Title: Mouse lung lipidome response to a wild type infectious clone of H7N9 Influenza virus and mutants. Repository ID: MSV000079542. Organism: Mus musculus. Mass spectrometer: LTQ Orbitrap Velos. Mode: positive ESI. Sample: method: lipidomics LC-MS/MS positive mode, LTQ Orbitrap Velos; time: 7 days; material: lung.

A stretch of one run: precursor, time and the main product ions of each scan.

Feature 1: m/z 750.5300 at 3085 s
strong (>30%): 364.249 365.269 366.244 386.248 387.245 732.589
medium (5-30%): 385.258
weak (<5%): 184.059 266.265 267.212 388.188 609.617 731.660 733.427

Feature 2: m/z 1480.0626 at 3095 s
strong (>30%): 720.614 721.572 722.607 758.664 759.769 760.644 761.596
medium (5-30%): 723.731 733.605 734.672 735.764 736.733 746.662 747.690 748.836 773.667 774.669 775.667 790.671 791.706 905.805 1422.258

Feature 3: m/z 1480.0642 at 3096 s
strong (>30%): 720.661 721.650 722.653 758.661 759.659 760.706
medium (5-30%): 732.624 734.793 735.689 736.736 747.701 772.800 773.766 774.660 904.816 905.679 943.861 1421.282
weak (<5%): 690.771 746.739 790.867 904.002

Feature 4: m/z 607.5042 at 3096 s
strong (>30%): 279.245 551.401
medium (5-30%): 589.519 590.527
weak (<5%): 135.110 173.129 185.113 199.160 201.123 225.161 239.119 261.250 265.281 267.216 277.314 280.205 291.277 309.194 311.224 495.339 562.476 571.595

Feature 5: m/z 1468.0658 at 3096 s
strong (>30%): 184.072
medium (5-30%): 185.076 1157.540 1297.785 1460.048
weak (<5%): 167.998 173.023 192.877 288.310 402.074 504.124 570.339 691.821 757.866 781.669 836.102 1128.851 1184.179 1184.304 1235.757 1262.533 1276.713

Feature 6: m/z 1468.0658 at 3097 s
strong (>30%): 721.644 722.717 733.702 734.561 735.672 746.809 747.723 748.724 749.589 1409.242
medium (5-30%): 706.580 707.680 708.781 720.562 732.701 736.611 759.974 760.991 761.712 762.691 917.268 942.056

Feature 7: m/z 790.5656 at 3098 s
strong (>30%): 184.077 605.653 649.592
medium (5-30%): 550.410 732.680
weak (<5%): 480.409 606.510 648.719 746.480 772.471

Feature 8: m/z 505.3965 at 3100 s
strong (>30%): 283.189 460.348 487.482 488.349
medium (5-30%): 184.172 281.056 282.137 284.167 322.345 343.209 375.378 407.301 415.382 417.121 424.429 445.421 446.381 447.500 469.553 486.810 489.142 496.136

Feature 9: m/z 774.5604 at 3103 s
strong (>30%): 385.313 390.262
medium (5-30%): 388.291 756.614
weak (<5%): 184.011 292.260 387.312 391.166 414.260 508.325 633.584 714.562 715.549 730.604

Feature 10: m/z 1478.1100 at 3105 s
strong (>30%): 720.619 758.632
medium (5-30%): 732.646 734.661 746.657 772.648 941.804 1419.175
weak (<5%): 721.454 759.544 760.696 805.812 843.831 903.744 915.775 929.791

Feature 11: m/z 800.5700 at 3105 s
strong (>30%): 184.054 659.619 741.707 742.738 757.634 782.727
medium (5-30%): 382.251 387.476 388.314 413.377 414.397 603.724 615.698 616.650 617.680 660.602 740.777 783.618
weak (<5%): 520.464 629.769 677.557 678.643

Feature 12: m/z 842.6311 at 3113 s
strong (>30%): 184.072 657.568
medium (5-30%): 95.085 98.049 124.999 164.132 207.053 345.995 371.299 394.279 409.179 412.696 659.495 696.692 701.547
weak (<5%): 153.829 216.091 275.952 470.872 543.641 651.308

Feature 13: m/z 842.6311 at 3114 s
strong (>30%): 657.675 784.690
medium (5-30%): 656.653 701.692 783.675
weak (<5%): 184.100 544.432 655.663 658.592 659.664 782.455 785.438 810.745 823.641 824.818

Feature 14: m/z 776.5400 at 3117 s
strong (>30%): 184.072 386.275
medium (5-30%): 185.076 385.272 387.278 390.275 391.278
weak (<5%): 91.054 93.069 95.084 104.107 107.085 111.033 119.085 133.100 186.077 292.298 293.298 389.053 392.279 467.432 496.336

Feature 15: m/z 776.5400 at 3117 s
strong (>30%): 386.281 390.279 391.269 392.261 758.623
medium (5-30%): 183.988 385.256 387.264 496.400 757.598
weak (<5%): 184.958 292.331 293.335 388.206 393.102 524.397 607.644 635.644 716.592 733.627 756.860 759.645

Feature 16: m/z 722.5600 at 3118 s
strong (>30%): 184.072
medium (5-30%): 185.076 186.076
weak (<5%): 124.999 146.981

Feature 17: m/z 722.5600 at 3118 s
strong (>30%): 184.019
medium (5-30%): 185.003 186.009 598.579
weak (<5%): 362.293 364.240 624.715 704.438

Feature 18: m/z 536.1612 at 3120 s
strong (>30%): 149.044 281.050 299.060 415.034
medium (5-30%): 167.054 221.083 223.062 239.093 326.964 341.016 344.974 359.027
weak (<5%): 147.065 225.042 283.029 297.081 355.068 503.104

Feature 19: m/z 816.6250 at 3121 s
strong (>30%): 184.058 631.693 758.694
medium (5-30%): 550.427 675.681 756.645 757.666 798.695
weak (<5%): 185.051 506.417 629.723 630.771 632.683 718.685 755.651 759.599 798.001

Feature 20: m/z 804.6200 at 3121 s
strong (>30%): 663.577 745.585 746.624
medium (5-30%): 183.986 605.717 619.587 621.549 681.512 786.739
weak (<5%): 564.314 635.799 664.426 744.652 761.563 785.936 787.624

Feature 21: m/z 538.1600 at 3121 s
strong (>30%): 149.044 281.050 283.047 299.060 300.060 301.057 346.972
medium (5-30%): 150.043 151.041 167.054 221.083 223.066 225.042 282.050 322.912 328.961 343.015 344.974 345.974 361.023 417.033 419.850

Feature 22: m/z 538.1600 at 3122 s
strong (>30%): 505.201 521.207
medium (5-30%): 281.090 282.092 283.067 520.175
weak (<5%): 504.355

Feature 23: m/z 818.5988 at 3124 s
strong (>30%): 184.025
medium (5-30%): 677.625 759.591
weak (<5%): 185.166 508.414 633.719 635.668 758.636 760.626

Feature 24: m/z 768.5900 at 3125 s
strong (>30%): 184.010 709.521
medium (5-30%): 184.990 585.519 627.598
weak (<5%): 185.987 482.373 526.398 527.348 528.362 625.605 626.620 628.273

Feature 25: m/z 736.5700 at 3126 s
strong (>30%): 184.072
medium (5-30%): 185.076 186.076
weak (<5%): 124.999

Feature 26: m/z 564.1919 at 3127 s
strong (>30%): 519.150 546.668 547.466
medium (5-30%): 201.115 239.232 251.264 281.149 295.274 308.285 313.679 326.258 346.261 445.174 476.192 490.440 504.480 521.171 527.676 528.648 531.528 534.482 545.595

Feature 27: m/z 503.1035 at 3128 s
strong (>30%): 149.044 281.049 299.060 344.974
medium (5-30%): 147.065 167.054 221.083 239.093 326.964 341.016 359.026 415.034
weak (<5%): 91.058 184.069 225.040 264.266 283.030 324.984 399.004

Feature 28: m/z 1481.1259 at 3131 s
strong (>30%): 734.628 735.615 736.614 737.589 747.646 748.669 749.644
medium (5-30%): 716.573 717.628 746.640 750.701 751.634 761.725 762.671 763.751 766.640 767.746 919.812 930.861 931.754 1424.198
weak (<5%): 760.679

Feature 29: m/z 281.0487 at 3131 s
strong (>30%): 281.050
medium (5-30%): 265.018 266.997
weak (<5%): 248.987 250.999

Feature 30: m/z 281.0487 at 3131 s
strong (>30%): 263.237
medium (5-30%): 123.082 207.226 217.259 225.264 245.121 265.073 269.089
weak (<5%): 127.034 137.059 148.952 153.193 165.117 166.085 183.110 203.150 211.259 239.225 267.042
